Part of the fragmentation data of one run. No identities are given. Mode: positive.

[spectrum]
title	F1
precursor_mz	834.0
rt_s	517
| Ion m/z | Intensity |
| :-: | :-: |
| 143.5 | 60 |
| 186.2 | 40 |
| 277.3 | 57 |
| 288.9 | 100 |
| 337.1 | 42 |
| 382.9 | 43 |
| 396.8 | 39 |
| 413.8 | 48 |
| 424.9 | 69 |
| 451.3 | 39 |
| 560.9 | 84 |
| 594.2 | 43 |
| 702.9 | 49 |
| 753.0 | 39 |
| 824.4 | 56 |
| 830.5 | 56 |
| 831.5 | 64 |
| 833.7 | 45 |

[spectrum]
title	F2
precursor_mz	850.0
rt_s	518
| Ion m/z | Intensity |
| :-: | :-: |
| 173.1 | 44 |
| 226.9 | 100 |
| 243.9 | 36 |
| 286.3 | 49 |
| 288.9 | 33 |
| 353.2 | 37 |
| 382.2 | 33 |
| 401.1 | 33 |
| 407.3 | 35 |
| 430.9 | 36 |
| 434.0 | 35 |
| 683.7 | 33 |
| 694.8 | 39 |
| 803.8 | 54 |
| 808.0 | 71 |
| 808.1 | 43 |
| 840.7 | 33 |
| 849.7 | 72 |

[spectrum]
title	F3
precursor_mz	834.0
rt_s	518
| Ion m/z | Intensity |
| :-: | :-: |
| 220.9 | 39 |
| 227.0 | 58 |
| 266.3 | 42 |
| 288.9 | 82 |
| 291.1 | 40 |
| 387.1 | 44 |
| 424.9 | 65 |
| 430.9 | 40 |
| 472.9 | 49 |
| 593.8 | 39 |
| 616.9 | 43 |
| 628.9 | 39 |
| 709.3 | 39 |
| 746.8 | 39 |
| 796.7 | 38 |
| 829.6 | 54 |
| 831.2 | 38 |
| 833.7 | 100 |

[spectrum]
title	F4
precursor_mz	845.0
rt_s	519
| Ion m/z | Intensity |
| :-: | :-: |
| 159.0 | 37 |
| 185.1 | 100 |
| 186.2 | 32 |
| 187.2 | 30 |
| 220.9 | 65 |
| 224.1 | 32 |
| 227.0 | 37 |
| 294.9 | 32 |
| 303.2 | 33 |
| 350.9 | 39 |
| 405.3 | 35 |
| 492.9 | 29 |
| 543.4 | 30 |
| 592.3 | 34 |
| 676.0 | 39 |
| 693.8 | 29 |
| 709.8 | 34 |
| 727.8 | 31 |

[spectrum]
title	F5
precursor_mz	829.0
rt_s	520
| Ion m/z | Intensity |
| :-: | :-: |
| 151.1 | 36 |
| 220.9 | 28 |
| 226.9 | 32 |
| 309.3 | 100 |
| 310.3 | 34 |
| 352.9 | 27 |
| 430.9 | 28 |
| 439.3 | 27 |
| 541.2 | 33 |
| 592.3 | 28 |
| 628.8 | 29 |
| 628.9 | 27 |
| 632.8 | 36 |
| 640.3 | 34 |
| 648.7 | 30 |
| 649.8 | 29 |
| 661.7 | 28 |
| 691.9 | 29 |

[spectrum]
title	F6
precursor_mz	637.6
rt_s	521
| Ion m/z | Intensity |
| :-: | :-: |
| 147.1 | 8 |
| 151.0 | 7 |
| 212.8 | 8 |
| 227.0 | 7 |
| 295.1 | 12 |
| 337.0 | 48 |
| 358.2 | 6 |
| 362.9 | 11 |
| 393.1 | 28 |
| 394.1 | 12 |
| 394.1 | 7 |
| 469.1 | 15 |
| 470.1 | 7 |
| 525.2 | 25 |
| 526.2 | 12 |
| 581.2 | 33 |
| 582.3 | 21 |
| 637.3 | 100 |

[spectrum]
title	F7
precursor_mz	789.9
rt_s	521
| Ion m/z | Intensity |
| :-: | :-: |
| 159.0 | 3 |
| 222.1 | 4 |
| 244.9 | 3 |
| 274.2 | 2 |
| 307.1 | 3 |
| 312.3 | 3 |
| 334.8 | 3 |
| 362.9 | 3 |
| 472.8 | 3 |
| 503.3 | 3 |
| 525.7 | 2 |
| 652.3 | 3 |
| 659.3 | 4 |
| 700.9 | 3 |
| 787.2 | 3 |
| 789.5 | 100 |
| 789.7 | 3 |
| 789.9 | 3 |

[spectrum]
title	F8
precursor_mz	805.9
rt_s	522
| Ion m/z | Intensity |
| :-: | :-: |
| 177.1 | 51 |
| 227.0 | 100 |
| 228.0 | 53 |
| 258.9 | 52 |
| 288.9 | 51 |
| 489.3 | 58 |
| 493.7 | 52 |
| 501.2 | 56 |
| 518.9 | 51 |
| 601.4 | 63 |
| 659.2 | 58 |
| 671.1 | 51 |
| 715.8 | 59 |
| 716.7 | 51 |
| 762.3 | 53 |
| 763.7 | 63 |
| 801.6 | 62 |
| 805.7 | 78 |

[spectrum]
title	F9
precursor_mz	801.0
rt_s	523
| Ion m/z | Intensity |
| :-: | :-: |
| 185.2 | 100 |
| 186.2 | 21 |
| 189.1 | 19 |
| 227.0 | 60 |
| 239.0 | 24 |
| 276.1 | 21 |
| 288.9 | 41 |
| 315.2 | 21 |
| 392.9 | 19 |
| 397.3 | 25 |
| 418.3 | 18 |
| 503.0 | 19 |
| 512.2 | 18 |
| 563.7 | 32 |
| 567.7 | 22 |
| 752.0 | 19 |
| 783.4 | 20 |
| 800.6 | 47 |

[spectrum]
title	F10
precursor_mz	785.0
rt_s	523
| Ion m/z | Intensity |
| :-: | :-: |
| 59.2 | 31 |
| 159.0 | 40 |
| 185.2 | 100 |
| 186.2 | 34 |
| 199.0 | 31 |
| 221.1 | 34 |
| 226.9 | 93 |
| 299.9 | 36 |
| 309.3 | 85 |
| 361.3 | 41 |
| 382.8 | 32 |
| 423.3 | 31 |
| 516.0 | 37 |
| 592.8 | 32 |
| 647.2 | 33 |
| 659.3 | 34 |
| 720.2 | 38 |
| 784.6 | 41 |

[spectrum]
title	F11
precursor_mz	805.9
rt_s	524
| Ion m/z | Intensity |
| :-: | :-: |
| 159.0 | 1 |
| 175.9 | 1 |
| 311.0 | 1 |
| 345.1 | 1 |
| 356.9 | 1 |
| 461.3 | 1 |
| 469.2 | 1 |
| 515.6 | 1 |
| 634.0 | 1 |
| 666.8 | 2 |
| 670.9 | 1 |
| 675.7 | 1 |
| 681.3 | 1 |
| 725.4 | 1 |
| 737.5 | 1 |
| 745.0 | 1 |
| 753.9 | 1 |
| 805.5 | 100 |

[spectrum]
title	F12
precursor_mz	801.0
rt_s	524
| Ion m/z | Intensity |
| :-: | :-: |
| 159.0 | 29 |
| 171.1 | 31 |
| 184.1 | 35 |
| 185.2 | 100 |
| 186.2 | 43 |
| 186.2 | 30 |
| 226.9 | 23 |
| 288.9 | 24 |
| 360.9 | 36 |
| 362.9 | 33 |
| 404.3 | 28 |
| 430.9 | 29 |
| 432.2 | 24 |
| 578.8 | 28 |
| 625.5 | 27 |
| 647.8 | 29 |
| 672.8 | 25 |
| 685.6 | 25 |

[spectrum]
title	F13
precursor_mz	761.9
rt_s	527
| Ion m/z | Intensity |
| :-: | :-: |
| 132.1 | 7 |
| 227.0 | 9 |
| 288.9 | 9 |
| 370.8 | 8 |
| 380.3 | 9 |
| 405.2 | 7 |
| 405.2 | 8 |
| 416.4 | 8 |
| 489.5 | 8 |
| 526.8 | 7 |
| 566.9 | 9 |
| 628.9 | 8 |
| 650.3 | 7 |
| 694.8 | 7 |
| 701.2 | 7 |
| 744.9 | 8 |
| 761.5 | 100 |
| 761.6 | 11 |

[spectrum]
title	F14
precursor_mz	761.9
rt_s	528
| Ion m/z | Intensity |
| :-: | :-: |
| 159.0 | 1 |
| 186.2 | 1 |
| 215.1 | 1 |
| 220.9 | 2 |
| 227.0 | 1 |
| 272.1 | 1 |
| 288.9 | 1 |
| 383.2 | 1 |
| 424.9 | 1 |
| 492.9 | 2 |
| 593.3 | 1 |
| 625.9 | 1 |
| 679.8 | 1 |
| 758.6 | 1 |
| 759.6 | 1 |
| 760.2 | 1 |
| 761.5 | 100 |
| 761.6 | 2 |

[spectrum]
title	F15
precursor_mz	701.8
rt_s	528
| Ion m/z | Intensity |
| :-: | :-: |
| 159.0 | 4 |
| 226.9 | 9 |
| 237.1 | 4 |
| 275.1 | 4 |
| 294.9 | 4 |
| 309.3 | 5 |
| 319.1 | 5 |
| 374.3 | 4 |
| 414.8 | 4 |
| 419.3 | 5 |
| 421.5 | 4 |
| 492.2 | 4 |
| 520.8 | 4 |
| 551.1 | 4 |
| 566.9 | 4 |
| 619.5 | 4 |
| 654.5 | 4 |
| 701.5 | 100 |

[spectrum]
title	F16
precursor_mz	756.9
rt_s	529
| Ion m/z | Intensity |
| :-: | :-: |
| 66.9 | 10 |
| 158.0 | 8 |
| 185.2 | 100 |
| 201.0 | 7 |
| 227.0 | 18 |
| 271.1 | 8 |
| 288.9 | 8 |
| 343.7 | 7 |
| 350.9 | 9 |
| 383.9 | 8 |
| 397.3 | 8 |
| 435.9 | 8 |
| 496.2 | 8 |
| 692.8 | 7 |
| 695.7 | 9 |
| 746.9 | 8 |
| 756.5 | 42 |
| 756.6 | 8 |

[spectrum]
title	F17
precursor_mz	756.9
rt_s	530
| Ion m/z | Intensity |
| :-: | :-: |
| 95.0 | 27 |
| 185.2 | 100 |
| 186.2 | 28 |
| 187.1 | 18 |
| 199.2 | 17 |
| 216.9 | 16 |
| 226.9 | 24 |
| 350.9 | 19 |
| 362.9 | 22 |
| 369.1 | 19 |
| 466.5 | 17 |
| 479.2 | 19 |
| 561.0 | 18 |
| 674.7 | 18 |
| 711.4 | 17 |
| 738.3 | 16 |
| 752.5 | 16 |
| 756.5 | 38 |

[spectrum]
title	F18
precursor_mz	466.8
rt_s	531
| Ion m/z | Intensity |
| :-: | :-: |
| 90.4 | 3 |
| 111.1 | 3 |
| 174.9 | 3 |
| 239.1 | 3 |
| 242.2 | 3 |
| 242.3 | 6 |
| 253.1 | 4 |
| 332.8 | 3 |
| 351.9 | 3 |
| 382.8 | 3 |
| 396.4 | 3 |
| 401.0 | 3 |
| 419.2 | 3 |
| 430.9 | 5 |
| 432.3 | 3 |
| 464.2 | 3 |
| 466.5 | 100 |
| 466.8 | 10 |

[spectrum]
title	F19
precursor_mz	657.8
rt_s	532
| Ion m/z | Intensity |
| :-: | :-: |
| 195.0 | 7 |
| 290.1 | 7 |
| 303.1 | 9 |
| 342.2 | 8 |
| 377.3 | 8 |
| 429.3 | 7 |
| 518.8 | 8 |
| 545.0 | 7 |
| 547.2 | 9 |
| 590.8 | 7 |
| 606.3 | 9 |
| 609.1 | 7 |
| 612.3 | 8 |
| 641.8 | 10 |
| 653.6 | 8 |
| 655.4 | 10 |
| 657.5 | 100 |
| 658.0 | 7 |

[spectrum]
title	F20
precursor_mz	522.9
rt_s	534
| Ion m/z | Intensity |
| :-: | :-: |
| 233.2 | 10 |
| 252.9 | 7 |
| 306.9 | 7 |
| 317.9 | 8 |
| 349.1 | 10 |
| 369.3 | 12 |
| 373.2 | 9 |
| 388.9 | 10 |
| 407.2 | 9 |
| 438.1 | 10 |
| 460.8 | 8 |
| 479.2 | 8 |
| 482.8 | 9 |
| 485.2 | 8 |
| 520.6 | 8 |
| 522.6 | 100 |

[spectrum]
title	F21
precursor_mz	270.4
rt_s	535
| Ion m/z | Intensity |
| :-: | :-: |
| 74.3 | 5 |
| 76.7 | 6 |
| 130.0 | 5 |
| 177.2 | 6 |
| 185.9 | 5 |
| 195.1 | 7 |
| 201.1 | 5 |
| 206.6 | 6 |
| 208.0 | 5 |
| 213.1 | 5 |
| 213.6 | 5 |
| 215.2 | 5 |
| 231.1 | 5 |
| 231.4 | 5 |
| 251.2 | 5 |
| 268.1 | 6 |
| 270.3 | 100 |
| 270.4 | 5 |

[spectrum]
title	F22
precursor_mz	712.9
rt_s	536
| Ion m/z | Intensity |
| :-: | :-: |
| 129.0 | 15 |
| 159.0 | 16 |
| 185.2 | 81 |
| 186.2 | 33 |
| 187.2 | 20 |
| 200.9 | 15 |
| 222.9 | 16 |
| 226.9 | 18 |
| 241.1 | 17 |
| 242.9 | 15 |
| 301.2 | 17 |
| 320.9 | 18 |
| 356.9 | 18 |
| 374.4 | 16 |
| 511.6 | 19 |
| 555.4 | 16 |
| 643.1 | 15 |
| 712.5 | 100 |

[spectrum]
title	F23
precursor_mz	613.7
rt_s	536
| Ion m/z | Intensity |
| :-: | :-: |
| 159.0 | 7 |
| 235.1 | 5 |
| 265.2 | 6 |
| 283.3 | 7 |
| 310.9 | 6 |
| 322.9 | 7 |
| 339.0 | 6 |
| 344.8 | 6 |
| 371.2 | 6 |
| 392.2 | 6 |
| 396.2 | 6 |
| 403.2 | 7 |
| 530.1 | 6 |
| 577.4 | 7 |
| 610.2 | 7 |
| 611.9 | 7 |
| 613.3 | 9 |
| 613.4 | 100 |

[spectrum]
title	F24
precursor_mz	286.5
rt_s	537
| Ion m/z | Intensity |
| :-: | :-: |
| 87.2 | 6 |
| 99.1 | 6 |
| 135.1 | 7 |
| 183.1 | 7 |
| 188.4 | 7 |
| 200.1 | 6 |
| 220.9 | 5 |
| 234.5 | 5 |
| 242.8 | 7 |
| 267.2 | 5 |
| 271.3 | 6 |
| 278.9 | 7 |
| 284.1 | 7 |
| 284.3 | 6 |
| 284.3 | 6 |
| 286.3 | 100 |

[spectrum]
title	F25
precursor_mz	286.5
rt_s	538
| Ion m/z | Intensity |
| :-: | :-: |
| 59.5 | 4 |
| 92.0 | 4 |
| 109.1 | 4 |
| 115.1 | 3 |
| 122.8 | 4 |
| 127.1 | 4 |
| 133.7 | 4 |
| 161.1 | 4 |
| 191.5 | 3 |
| 203.7 | 4 |
| 216.3 | 4 |
| 220.9 | 4 |
| 228.1 | 4 |
| 252.5 | 4 |
| 259.6 | 4 |
| 284.3 | 15 |
| 284.3 | 9 |
| 286.3 | 100 |

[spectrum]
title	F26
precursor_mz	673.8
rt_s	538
| Ion m/z | Intensity |
| :-: | :-: |
| 128.0 | 4 |
| 150.1 | 3 |
| 159.0 | 4 |
| 171.8 | 3 |
| 353.2 | 4 |
| 354.7 | 4 |
| 364.2 | 3 |
| 430.9 | 3 |
| 438.2 | 3 |
| 466.5 | 3 |
| 515.3 | 3 |
| 574.2 | 4 |
| 586.4 | 5 |
| 593.1 | 3 |
| 628.8 | 4 |
| 669.9 | 5 |
| 670.9 | 4 |
| 673.4 | 100 |

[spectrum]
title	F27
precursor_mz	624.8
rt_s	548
| Ion m/z | Intensity |
| :-: | :-: |
| 185.2 | 84 |
| 220.9 | 42 |
| 286.1 | 47 |
| 288.9 | 34 |
| 300.9 | 36 |
| 306.9 | 35 |
| 340.3 | 40 |
| 380.7 | 33 |
| 396.8 | 36 |
| 489.2 | 40 |
| 525.4 | 36 |
| 553.4 | 39 |
| 575.4 | 32 |
| 601.7 | 43 |
| 621.3 | 41 |
| 622.6 | 37 |
| 624.5 | 100 |
| 624.9 | 39 |

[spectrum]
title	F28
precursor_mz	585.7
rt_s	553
| Ion m/z | Intensity |
| :-: | :-: |
| 108.0 | 1 |
| 228.0 | 1 |
| 301.1 | 1 |
| 311.9 | 1 |
| 332.8 | 1 |
| 351.2 | 1 |
| 379.8 | 1 |
| 425.2 | 1 |
| 427.3 | 2 |
| 475.1 | 1 |
| 527.2 | 1 |
| 543.4 | 1 |
| 551.9 | 2 |
| 553.3 | 1 |
| 560.5 | 1 |
| 582.9 | 1 |
| 585.4 | 100 |
| 585.5 | 2 |

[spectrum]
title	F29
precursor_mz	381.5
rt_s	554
| Ion m/z | Intensity |
| :-: | :-: |
| 100.7 | 4 |
| 108.0 | 5 |
| 109.1 | 13 |
| 127.1 | 5 |
| 136.3 | 6 |
| 145.9 | 5 |
| 161.1 | 6 |
| 245.1 | 6 |
| 267.0 | 5 |
| 301.1 | 5 |
| 305.2 | 5 |
| 331.2 | 5 |
| 331.2 | 4 |
| 336.3 | 5 |
| 338.4 | 7 |
| 365.2 | 5 |
| 379.1 | 5 |
| 381.3 | 100 |

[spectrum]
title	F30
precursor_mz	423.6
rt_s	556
| Ion m/z | Intensity |
| :-: | :-: |
| 151.1 | 4 |
| 171.1 | 3 |
| 200.0 | 4 |
| 214.0 | 4 |
| 216.9 | 7 |
| 220.9 | 4 |
| 226.9 | 8 |
| 242.1 | 3 |
| 253.1 | 3 |
| 256.7 | 5 |
| 288.9 | 12 |
| 289.9 | 4 |
| 353.0 | 3 |
| 409.1 | 3 |
| 421.1 | 4 |
| 421.2 | 5 |
| 423.3 | 100 |
| 423.4 | 3 |

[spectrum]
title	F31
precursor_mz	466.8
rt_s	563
| Ion m/z | Intensity |
| :-: | :-: |
| 67.2 | 3 |
| 242.3 | 3 |
| 265.9 | 3 |
| 284.2 | 4 |
| 332.6 | 3 |
| 388.2 | 3 |
| 396.9 | 3 |
| 427.2 | 2 |
| 430.2 | 3 |
| 455.3 | 3 |
| 455.6 | 4 |
| 465.2 | 3 |
| 466.5 | 100 |

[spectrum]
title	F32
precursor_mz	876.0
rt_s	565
| Ion m/z | Intensity |
| :-: | :-: |
| 123.1 | 59 |
| 159.0 | 100 |
| 159.1 | 49 |
| 174.9 | 65 |
| 201.0 | 56 |
| 204.1 | 65 |
| 227.0 | 70 |
| 239.1 | 51 |
| 262.9 | 85 |
| 288.9 | 54 |
| 369.2 | 55 |
| 430.9 | 59 |
| 608.8 | 48 |
| 665.9 | 56 |
| 685.5 | 49 |
| 769.8 | 48 |
| 819.4 | 46 |
| 870.7 | 55 |

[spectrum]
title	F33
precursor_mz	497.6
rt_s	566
| Ion m/z | Intensity |
| :-: | :-: |
| 59.6 | 7 |
| 159.0 | 9 |
| 226.9 | 36 |
| 362.9 | 20 |
| 382.8 | 5 |
| 383.8 | 6 |
| 385.2 | 7 |
| 410.4 | 5 |
| 431.2 | 5 |
| 453.8 | 5 |
| 494.3 | 5 |
| 494.6 | 36 |
| 494.6 | 5 |
| 495.0 | 6 |
| 495.2 | 5 |
| 495.3 | 18 |
| 495.6 | 65 |
| 497.3 | 100 |

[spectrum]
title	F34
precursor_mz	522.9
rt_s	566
| Ion m/z | Intensity |
| :-: | :-: |
| 214.9 | 5 |
| 252.9 | 10 |
| 254.3 | 6 |
| 254.9 | 5 |
| 270.3 | 5 |
| 270.9 | 6 |
| 288.9 | 5 |
| 301.2 | 7 |
| 311.2 | 5 |
| 320.9 | 5 |
| 327.0 | 5 |
| 330.9 | 7 |
| 388.8 | 7 |
| 391.2 | 7 |
| 481.3 | 6 |
| 491.4 | 6 |
| 520.8 | 5 |
| 522.6 | 100 |

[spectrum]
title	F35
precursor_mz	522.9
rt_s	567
| Ion m/z | Intensity |
| :-: | :-: |
| 58.3 | 3 |
| 177.0 | 3 |
| 181.0 | 4 |
| 184.9 | 3 |
| 211.6 | 3 |
| 235.1 | 4 |
| 293.5 | 4 |
| 312.2 | 3 |
| 403.7 | 4 |
| 437.2 | 3 |
| 439.8 | 3 |
| 489.3 | 4 |
| 491.3 | 3 |
| 519.3 | 5 |
| 520.6 | 4 |
| 520.8 | 4 |
| 521.3 | 3 |
| 522.6 | 100 |

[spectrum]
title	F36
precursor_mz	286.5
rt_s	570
| Ion m/z | Intensity |
| :-: | :-: |
| 142.7 | 4 |
| 181.3 | 4 |
| 190.7 | 5 |
| 196.7 | 4 |
| 199.1 | 4 |
| 205.1 | 3 |
| 220.9 | 4 |
| 240.6 | 3 |
| 245.1 | 4 |
| 263.9 | 4 |
| 265.2 | 4 |
| 268.3 | 3 |
| 268.4 | 5 |
| 281.9 | 3 |
| 284.3 | 8 |
| 284.5 | 3 |
| 286.3 | 100 |
| 286.3 | 17 |

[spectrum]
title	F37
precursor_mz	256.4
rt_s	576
| Ion m/z | Intensity |
| :-: | :-: |
| 97.1 | 8 |
| 98.1 | 9 |
| 139.1 | 8 |
| 143.1 | 7 |
| 174.9 | 7 |
| 178.1 | 8 |
| 181.1 | 7 |
| 183.0 | 7 |
| 189.0 | 7 |
| 195.1 | 9 |
| 207.2 | 13 |
| 219.7 | 9 |
| 227.0 | 8 |
| 227.4 | 9 |
| 240.3 | 9 |
| 256.3 | 100 |
| 256.3 | 19 |
| 256.6 | 7 |

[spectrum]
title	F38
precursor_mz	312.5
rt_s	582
| Ion m/z | Intensity |
| :-: | :-: |
| 114.1 | 4 |
| 133.1 | 4 |
| 133.1 | 4 |
| 242.9 | 6 |
| 257.2 | 4 |
| 258.9 | 6 |
| 269.9 | 4 |
| 279.2 | 4 |
| 290.1 | 4 |
| 310.1 | 4 |
| 310.3 | 5 |
| 310.4 | 5 |
| 312.1 | 4 |
| 312.3 | 4 |
| 312.3 | 100 |
| 312.4 | 14 |

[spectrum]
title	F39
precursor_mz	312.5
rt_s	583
| Ion m/z | Intensity |
| :-: | :-: |
| 65.0 | 6 |
| 68.6 | 7 |
| 121.1 | 7 |
| 137.1 | 6 |
| 141.1 | 9 |
| 149.6 | 6 |
| 168.0 | 6 |
| 194.9 | 7 |
| 233.1 | 5 |
| 270.3 | 8 |
| 272.0 | 6 |
| 277.3 | 5 |
| 287.1 | 8 |
| 292.2 | 9 |
| 310.3 | 6 |
| 312.1 | 5 |
| 312.3 | 7 |
| 312.3 | 100 |

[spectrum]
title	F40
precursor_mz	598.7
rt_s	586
| Ion m/z | Intensity |
| :-: | :-: |
| 159.0 | 7 |
| 206.1 | 6 |
| 227.0 | 20 |
| 232.1 | 8 |
| 362.9 | 14 |
| 385.8 | 7 |
| 387.2 | 6 |
| 430.9 | 7 |
| 498.1 | 7 |
| 587.4 | 10 |
| 588.4 | 7 |
| 595.4 | 7 |
| 595.9 | 8 |
| 596.4 | 7 |
| 596.6 | 6 |
| 598.4 | 100 |
| 598.5 | 6 |
| 598.9 | 55 |

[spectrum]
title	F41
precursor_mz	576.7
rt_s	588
| Ion m/z | Intensity |
| :-: | :-: |
| 69.1 | 8 |
| 133.0 | 8 |
| 251.0 | 9 |
| 253.6 | 9 |
| 314.9 | 8 |
| 320.9 | 11 |
| 348.3 | 10 |
| 376.3 | 13 |
| 403.3 | 9 |
| 409.8 | 10 |
| 439.3 | 10 |
| 539.6 | 11 |
| 565.4 | 8 |
| 569.3 | 8 |
| 574.4 | 10 |
| 574.9 | 8 |
| 576.4 | 100 |
| 576.9 | 78 |

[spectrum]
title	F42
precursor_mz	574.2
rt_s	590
| Ion m/z | Intensity |
| :-: | :-: |
| 133.1 | 48 |
| 166.1 | 47 |
| 173.8 | 46 |
| 217.1 | 32 |
| 227.0 | 100 |
| 320.9 | 37 |
| 337.2 | 34 |
| 371.2 | 31 |
| 433.1 | 32 |
| 436.9 | 32 |
| 442.9 | 35 |
| 504.8 | 32 |
| 542.3 | 40 |
| 566.4 | 35 |
| 571.4 | 32 |
| 573.8 | 32 |
| 573.9 | 39 |
| 574.4 | 38 |

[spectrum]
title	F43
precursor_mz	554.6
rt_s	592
| Ion m/z | Intensity |
| :-: | :-: |
| 165.1 | 6 |
| 188.1 | 6 |
| 225.2 | 6 |
| 227.0 | 9 |
| 256.8 | 6 |
| 292.2 | 5 |
| 312.3 | 6 |
| 337.2 | 6 |
| 352.9 | 5 |
| 359.8 | 6 |
| 522.4 | 5 |
| 543.4 | 8 |
| 546.4 | 6 |
| 551.4 | 7 |
| 552.4 | 9 |
| 554.4 | 100 |
| 554.9 | 59 |
| 554.9 | 5 |

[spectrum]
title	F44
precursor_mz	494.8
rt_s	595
| Ion m/z | Intensity |
| :-: | :-: |
| 92.5 | 8 |
| 203.9 | 9 |
| 207.1 | 9 |
| 242.3 | 8 |
| 251.0 | 9 |
| 270.3 | 11 |
| 271.3 | 8 |
| 288.9 | 7 |
| 326.9 | 9 |
| 362.9 | 7 |
| 373.9 | 10 |
| 385.2 | 10 |
| 409.3 | 8 |
| 426.2 | 9 |
| 438.2 | 8 |
| 456.1 | 8 |
| 492.6 | 14 |
| 494.6 | 100 |

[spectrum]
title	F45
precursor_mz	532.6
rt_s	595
| Ion m/z | Intensity |
| :-: | :-: |
| 184.9 | 9 |
| 212.0 | 11 |
| 226.9 | 17 |
| 253.3 | 10 |
| 254.2 | 13 |
| 292.9 | 10 |
| 346.8 | 9 |
| 362.9 | 9 |
| 385.4 | 9 |
| 395.7 | 12 |
| 451.8 | 9 |
| 453.8 | 13 |
| 521.9 | 10 |
| 530.4 | 10 |
| 532.2 | 9 |
| 532.4 | 100 |
| 532.7 | 11 |
| 532.9 | 92 |

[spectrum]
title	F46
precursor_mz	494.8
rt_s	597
| Ion m/z | Intensity |
| :-: | :-: |
| 133.1 | 4 |
| 159.0 | 7 |
| 159.0 | 5 |
| 175.1 | 5 |
| 193.9 | 4 |
| 226.9 | 16 |
| 233.2 | 5 |
| 252.9 | 4 |
| 294.9 | 4 |
| 318.8 | 6 |
| 381.3 | 4 |
| 412.1 | 5 |
| 430.0 | 4 |
| 492.4 | 5 |
| 492.5 | 5 |
| 494.5 | 9 |
| 494.6 | 100 |
| 494.6 | 4 |

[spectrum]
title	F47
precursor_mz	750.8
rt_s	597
| Ion m/z | Intensity |
| :-: | :-: |
| 125.8 | 6 |
| 226.9 | 13 |
| 327.3 | 5 |
| 441.3 | 5 |
| 653.3 | 6 |
| 654.3 | 7 |
| 668.2 | 7 |
| 683.4 | 6 |
| 693.3 | 10 |
| 696.4 | 10 |
| 707.2 | 5 |
| 709.4 | 100 |
| 709.5 | 6 |
| 710.4 | 55 |
| 711.4 | 64 |
| 712.4 | 14 |
| 713.4 | 11 |
| 750.4 | 9 |

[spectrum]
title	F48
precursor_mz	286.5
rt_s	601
| Ion m/z | Intensity |
| :-: | :-: |
| 61.2 | 5 |
| 97.1 | 4 |
| 131.1 | 4 |
| 135.1 | 4 |
| 149.1 | 4 |
| 155.1 | 5 |
| 166.8 | 4 |
| 197.1 | 4 |
| 197.3 | 4 |
| 217.1 | 4 |
| 244.9 | 4 |
| 263.0 | 4 |
| 265.2 | 4 |
| 268.3 | 5 |
| 284.3 | 7 |
| 284.3 | 4 |
| 286.3 | 100 |
| 286.4 | 4 |

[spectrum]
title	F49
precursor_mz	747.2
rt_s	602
| Ion m/z | Intensity |
| :-: | :-: |
| 226.9 | 7 |
| 228.0 | 5 |
| 320.9 | 7 |
| 362.9 | 5 |
| 430.9 | 5 |
| 466.5 | 5 |
| 472.9 | 6 |
| 608.4 | 5 |
| 647.3 | 6 |
| 671.5 | 5 |
| 693.4 | 10 |
| 709.4 | 100 |
| 710.4 | 30 |
| 711.4 | 39 |
| 743.6 | 5 |
| 744.8 | 6 |
| 746.8 | 8 |
| 747.5 | 5 |

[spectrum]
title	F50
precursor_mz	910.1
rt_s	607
| Ion m/z | Intensity |
| :-: | :-: |
| 159.0 | 49 |
| 216.9 | 29 |
| 226.9 | 100 |
| 294.9 | 58 |
| 300.9 | 32 |
| 306.9 | 38 |
| 362.9 | 64 |
| 444.9 | 29 |
| 498.9 | 39 |
| 581.2 | 29 |
| 591.3 | 29 |
| 702.8 | 31 |
| 761.4 | 29 |
| 770.8 | 52 |
| 771.9 | 35 |
| 817.2 | 29 |
| 905.6 | 30 |
| 907.8 | 33 |

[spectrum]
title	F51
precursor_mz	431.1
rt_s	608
| Ion m/z | Intensity |
| :-: | :-: |
| 63.2 | 5 |
| 80.1 | 7 |
| 159.0 | 22 |
| 206.9 | 8 |
| 212.1 | 6 |
| 224.9 | 5 |
| 226.9 | 100 |
| 227.0 | 5 |
| 228.0 | 5 |
| 252.3 | 5 |
| 263.0 | 6 |
| 294.9 | 9 |
| 320.9 | 6 |
| 350.1 | 6 |
| 362.9 | 12 |
| 388.9 | 6 |
| 429.3 | 12 |
| 431.4 | 5 |

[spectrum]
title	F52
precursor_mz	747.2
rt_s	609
| Ion m/z | Intensity |
| :-: | :-: |
| 49.2 | 6 |
| 121.0 | 5 |
| 175.1 | 5 |
| 200.9 | 4 |
| 227.0 | 7 |
| 238.9 | 4 |
| 299.2 | 4 |
| 338.8 | 5 |
| 430.9 | 5 |
| 609.8 | 5 |
| 655.3 | 5 |
| 693.4 | 10 |
| 695.4 | 5 |
| 709.4 | 100 |
| 710.4 | 40 |
| 711.4 | 26 |
| 718.8 | 6 |
| 746.8 | 11 |

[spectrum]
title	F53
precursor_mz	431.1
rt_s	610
| Ion m/z | Intensity |
| :-: | :-: |
| 52.9 | 7 |
| 159.0 | 14 |
| 161.0 | 6 |
| 177.0 | 6 |
| 223.1 | 6 |
| 226.9 | 100 |
| 228.0 | 12 |
| 229.0 | 6 |
| 284.2 | 7 |
| 289.2 | 6 |
| 318.9 | 6 |
| 320.9 | 7 |
| 329.2 | 6 |
| 373.2 | 7 |
| 428.8 | 8 |
| 429.3 | 7 |
| 431.3 | 7 |
| 431.4 | 7 |

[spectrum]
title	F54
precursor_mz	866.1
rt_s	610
| Ion m/z | Intensity |
| :-: | :-: |
| 154.1 | 45 |
| 172.1 | 43 |
| 219.2 | 39 |
| 227.0 | 100 |
| 238.9 | 39 |
| 252.9 | 55 |
| 276.1 | 46 |
| 320.9 | 44 |
| 339.2 | 46 |
| 385.2 | 40 |
| 389.9 | 43 |
| 406.2 | 43 |
| 459.1 | 44 |
| 463.8 | 42 |
| 466.5 | 40 |
| 491.4 | 53 |
| 566.9 | 87 |
| 796.8 | 68 |

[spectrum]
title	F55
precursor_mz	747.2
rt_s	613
| Ion m/z | Intensity |
| :-: | :-: |
| 151.1 | 3 |
| 226.9 | 5 |
| 240.6 | 3 |
| 275.2 | 3 |
| 297.2 | 3 |
| 411.5 | 3 |
| 508.6 | 4 |
| 531.1 | 3 |
| 577.8 | 3 |
| 631.4 | 4 |
| 653.4 | 4 |
| 693.4 | 7 |
| 694.4 | 4 |
| 709.4 | 100 |
| 710.4 | 37 |
| 711.4 | 24 |
| 744.8 | 5 |
| 746.8 | 10 |

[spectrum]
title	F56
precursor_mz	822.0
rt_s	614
| Ion m/z | Intensity |
| :-: | :-: |
| 159.0 | 100 |
| 216.9 | 35 |
| 227.0 | 88 |
| 228.0 | 38 |
| 231.4 | 36 |
| 273.0 | 46 |
| 288.9 | 34 |
| 298.9 | 34 |
| 320.9 | 44 |
| 362.9 | 57 |
| 498.9 | 54 |
| 548.8 | 35 |
| 586.1 | 35 |
| 634.9 | 37 |
| 757.5 | 37 |
| 818.4 | 34 |
| 819.5 | 49 |
| 819.6 | 49 |

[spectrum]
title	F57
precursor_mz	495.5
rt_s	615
| Ion m/z | Intensity |
| :-: | :-: |
| 159.0 | 2 |
| 188.6 | 1 |
| 226.9 | 8 |
| 265.8 | 1 |
| 288.9 | 1 |
| 295.3 | 1 |
| 362.9 | 1 |
| 377.2 | 1 |
| 439.9 | 1 |
| 462.0 | 1 |
| 471.8 | 2 |
| 492.6 | 1 |
| 493.3 | 1 |
| 493.5 | 1 |
| 495.2 | 2 |
| 495.3 | 100 |
| 495.6 | 10 |
| 495.8 | 1 |

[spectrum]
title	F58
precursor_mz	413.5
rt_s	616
| Ion m/z | Intensity |
| :-: | :-: |
| 77.1 | 8 |
| 158.2 | 7 |
| 159.0 | 7 |
| 236.9 | 7 |
| 242.9 | 10 |
| 301.1 | 8 |
| 343.1 | 7 |
| 348.3 | 7 |
| 348.3 | 8 |
| 350.8 | 7 |
| 371.2 | 14 |
| 378.3 | 7 |
| 410.5 | 20 |
| 411.3 | 7 |
| 411.3 | 13 |
| 411.5 | 24 |
| 413.3 | 100 |
| 413.3 | 9 |

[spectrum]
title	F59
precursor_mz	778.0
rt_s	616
| Ion m/z | Intensity |
| :-: | :-: |
| 185.1 | 9 |
| 227.0 | 20 |
| 248.1 | 10 |
| 263.1 | 7 |
| 284.8 | 7 |
| 301.2 | 8 |
| 305.2 | 11 |
| 307.1 | 7 |
| 334.8 | 9 |
| 385.2 | 8 |
| 393.3 | 11 |
| 415.9 | 7 |
| 425.9 | 8 |
| 437.9 | 8 |
| 495.3 | 10 |
| 634.5 | 8 |
| 689.0 | 9 |
| 777.6 | 100 |

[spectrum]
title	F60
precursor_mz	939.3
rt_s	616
| Ion m/z | Intensity |
| :-: | :-: |
| 133.0 | 5 |
| 159.0 | 5 |
| 198.4 | 5 |
| 199.1 | 6 |
| 226.9 | 23 |
| 268.9 | 6 |
| 362.9 | 5 |
| 391.3 | 5 |
| 420.8 | 5 |
| 466.2 | 7 |
| 466.5 | 100 |
| 467.5 | 34 |
| 468.5 | 11 |
| 495.3 | 6 |
| 547.1 | 7 |
| 649.3 | 5 |
| 670.8 | 7 |
| 878.7 | 5 |

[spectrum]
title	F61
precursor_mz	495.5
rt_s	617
| Ion m/z | Intensity |
| :-: | :-: |
| 159.0 | 1 |
| 172.8 | 1 |
| 226.9 | 16 |
| 270.3 | 1 |
| 289.9 | 1 |
| 294.9 | 2 |
| 362.9 | 3 |
| 375.8 | 1 |
| 413.3 | 1 |
| 430.9 | 2 |
| 460.3 | 1 |
| 462.3 | 1 |
| 492.5 | 2 |
| 493.2 | 1 |
| 493.6 | 1 |
| 495.3 | 100 |
| 495.5 | 2 |
| 495.6 | 14 |

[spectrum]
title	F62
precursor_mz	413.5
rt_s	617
| Ion m/z | Intensity |
| :-: | :-: |
| 134.1 | 4 |
| 149.5 | 4 |
| 159.0 | 3 |
| 171.0 | 5 |
| 236.0 | 4 |
| 301.1 | 9 |
| 361.8 | 4 |
| 371.2 | 4 |
| 410.5 | 11 |
| 411.3 | 2 |
| 411.5 | 13 |
| 413.3 | 100 |
| 413.3 | 4 |
| 413.7 | 4 |

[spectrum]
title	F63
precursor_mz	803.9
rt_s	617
| Ion m/z | Intensity |
| :-: | :-: |
| 117.1 | 8 |
| 175.9 | 7 |
| 195.0 | 10 |
| 226.9 | 30 |
| 227.2 | 10 |
| 245.0 | 7 |
| 277.6 | 7 |
| 289.1 | 7 |
| 301.1 | 11 |
| 330.9 | 8 |
| 333.2 | 7 |
| 411.5 | 11 |
| 413.3 | 100 |
| 413.5 | 10 |
| 414.3 | 39 |
| 430.9 | 9 |
| 553.8 | 7 |
| 800.7 | 8 |

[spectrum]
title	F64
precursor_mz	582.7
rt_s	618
| Ion m/z | Intensity |
| :-: | :-: |
| 159.0 | 4 |
| 173.1 | 5 |
| 226.9 | 11 |
| 243.2 | 5 |
| 267.0 | 4 |
| 295.1 | 4 |
| 444.9 | 6 |
| 451.3 | 5 |
| 451.4 | 8 |
| 474.3 | 4 |
| 514.9 | 5 |
| 545.0 | 5 |
| 549.3 | 5 |
| 579.9 | 5 |
| 580.4 | 5 |
| 582.4 | 100 |
| 582.7 | 5 |
| 582.9 | 86 |

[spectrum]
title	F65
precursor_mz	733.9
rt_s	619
| Ion m/z | Intensity |
| :-: | :-: |
| 66.4 | 9 |
| 135.5 | 10 |
| 159.0 | 19 |
| 227.0 | 10 |
| 263.1 | 11 |
| 264.7 | 10 |
| 265.2 | 9 |
| 326.8 | 8 |
| 362.9 | 9 |
| 430.9 | 16 |
| 431.9 | 8 |
| 593.4 | 11 |
| 602.8 | 9 |
| 698.9 | 9 |
| 731.5 | 18 |
| 731.5 | 8 |
| 733.5 | 100 |
| 733.8 | 13 |

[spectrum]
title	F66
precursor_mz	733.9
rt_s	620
| Ion m/z | Intensity |
| :-: | :-: |
| 91.0 | 6 |
| 159.0 | 14 |
| 227.0 | 15 |
| 252.6 | 5 |
| 262.9 | 5 |
| 309.1 | 5 |
| 365.1 | 5 |
| 393.2 | 6 |
| 402.8 | 6 |
| 439.1 | 5 |
| 449.0 | 6 |
| 455.8 | 6 |
| 499.4 | 6 |
| 525.8 | 5 |
| 661.8 | 6 |
| 731.6 | 5 |
| 732.3 | 6 |
| 733.5 | 100 |

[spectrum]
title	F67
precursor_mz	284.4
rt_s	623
| Ion m/z | Intensity |
| :-: | :-: |
| 97.1 | 1 |
| 133.1 | 1 |
| 155.1 | 1 |
| 178.2 | 1 |
| 202.9 | 1 |
| 205.9 | 1 |
| 213.0 | 1 |
| 214.2 | 1 |
| 215.0 | 1 |
| 217.0 | 1 |
| 250.2 | 1 |
| 266.2 | 1 |
| 266.3 | 1 |
| 284.1 | 1 |
| 284.3 | 100 |

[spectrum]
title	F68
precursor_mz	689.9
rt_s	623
| Ion m/z | Intensity |
| :-: | :-: |
| 159.0 | 7 |
| 162.9 | 5 |
| 185.1 | 5 |
| 227.0 | 6 |
| 294.9 | 5 |
| 298.9 | 5 |
| 359.9 | 4 |
| 360.3 | 5 |
| 362.9 | 5 |
| 411.3 | 4 |
| 416.9 | 5 |
| 488.9 | 5 |
| 544.7 | 5 |
| 670.5 | 5 |
| 686.4 | 8 |
| 687.4 | 5 |
| 687.4 | 5 |
| 689.5 | 100 |

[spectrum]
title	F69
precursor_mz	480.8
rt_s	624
| Ion m/z | Intensity |
| :-: | :-: |
| 171.0 | 6 |
| 185.9 | 5 |
| 236.1 | 6 |
| 242.3 | 12 |
| 243.3 | 8 |
| 254.3 | 6 |
| 256.3 | 13 |
| 304.7 | 6 |
| 366.1 | 6 |
| 390.8 | 5 |
| 398.2 | 6 |
| 416.6 | 7 |
| 438.0 | 8 |
| 444.3 | 7 |
| 445.3 | 6 |
| 464.5 | 8 |
| 480.5 | 100 |
| 481.1 | 5 |

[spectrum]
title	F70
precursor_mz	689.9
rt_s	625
| Ion m/z | Intensity |
| :-: | :-: |
| 214.2 | 7 |
| 226.9 | 22 |
| 253.2 | 7 |
| 294.9 | 6 |
| 338.3 | 9 |
| 362.9 | 6 |
| 420.9 | 8 |
| 484.2 | 6 |
| 519.1 | 6 |
| 524.8 | 10 |
| 553.4 | 6 |
| 553.6 | 6 |
| 556.9 | 6 |
| 584.5 | 8 |
| 618.3 | 7 |
| 673.2 | 7 |
| 686.4 | 9 |
| 689.5 | 100 |

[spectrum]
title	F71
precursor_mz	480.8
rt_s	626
| Ion m/z | Intensity |
| :-: | :-: |
| 144.1 | 4 |
| 167.1 | 4 |
| 184.9 | 4 |
| 205.0 | 4 |
| 226.2 | 4 |
| 226.9 | 11 |
| 242.3 | 5 |
| 243.9 | 4 |
| 255.3 | 4 |
| 277.1 | 4 |
| 287.2 | 4 |
| 331.9 | 4 |
| 358.2 | 4 |
| 411.2 | 4 |
| 413.4 | 4 |
| 423.2 | 4 |
| 477.4 | 4 |
| 480.5 | 100 |

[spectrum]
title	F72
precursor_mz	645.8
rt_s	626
| Ion m/z | Intensity |
| :-: | :-: |
| 159.0 | 8 |
| 159.0 | 6 |
| 220.9 | 5 |
| 227.0 | 5 |
| 278.2 | 6 |
| 305.2 | 5 |
| 308.9 | 6 |
| 314.3 | 5 |
| 319.2 | 5 |
| 407.9 | 5 |
| 414.3 | 6 |
| 442.9 | 5 |
| 444.9 | 5 |
| 555.5 | 6 |
| 576.9 | 6 |
| 642.9 | 5 |
| 643.4 | 8 |
| 645.5 | 100 |

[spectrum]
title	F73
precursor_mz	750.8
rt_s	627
| Ion m/z | Intensity |
| :-: | :-: |
| 227.0 | 5 |
| 631.4 | 3 |
| 693.3 | 4 |
| 694.4 | 3 |
| 695.3 | 3 |
| 696.4 | 2 |
| 709.4 | 100 |
| 710.4 | 47 |
| 711.4 | 56 |
| 712.4 | 25 |
| 713.4 | 9 |
| 748.8 | 3 |
| 750.4 | 7 |

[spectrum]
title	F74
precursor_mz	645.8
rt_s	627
| Ion m/z | Intensity |
| :-: | :-: |
| 140.1 | 4 |
| 152.5 | 5 |
| 159.0 | 4 |
| 267.1 | 4 |
| 306.9 | 5 |
| 371.2 | 6 |
| 378.9 | 4 |
| 388.8 | 4 |
| 391.7 | 4 |
| 424.9 | 4 |
| 428.5 | 4 |
| 444.9 | 5 |
| 466.2 | 4 |
| 520.9 | 4 |
| 630.6 | 5 |
| 642.4 | 4 |
| 643.4 | 4 |
| 645.5 | 100 |

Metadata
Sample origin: Cyanobacteria
MS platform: maXis
Preparation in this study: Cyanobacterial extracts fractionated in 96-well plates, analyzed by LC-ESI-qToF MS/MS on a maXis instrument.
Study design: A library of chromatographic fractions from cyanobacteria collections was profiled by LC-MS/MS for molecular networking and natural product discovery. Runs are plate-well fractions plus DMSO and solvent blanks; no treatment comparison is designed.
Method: LC-ESI-qToF MS/MS, maXis
Project: Cyanobacteria
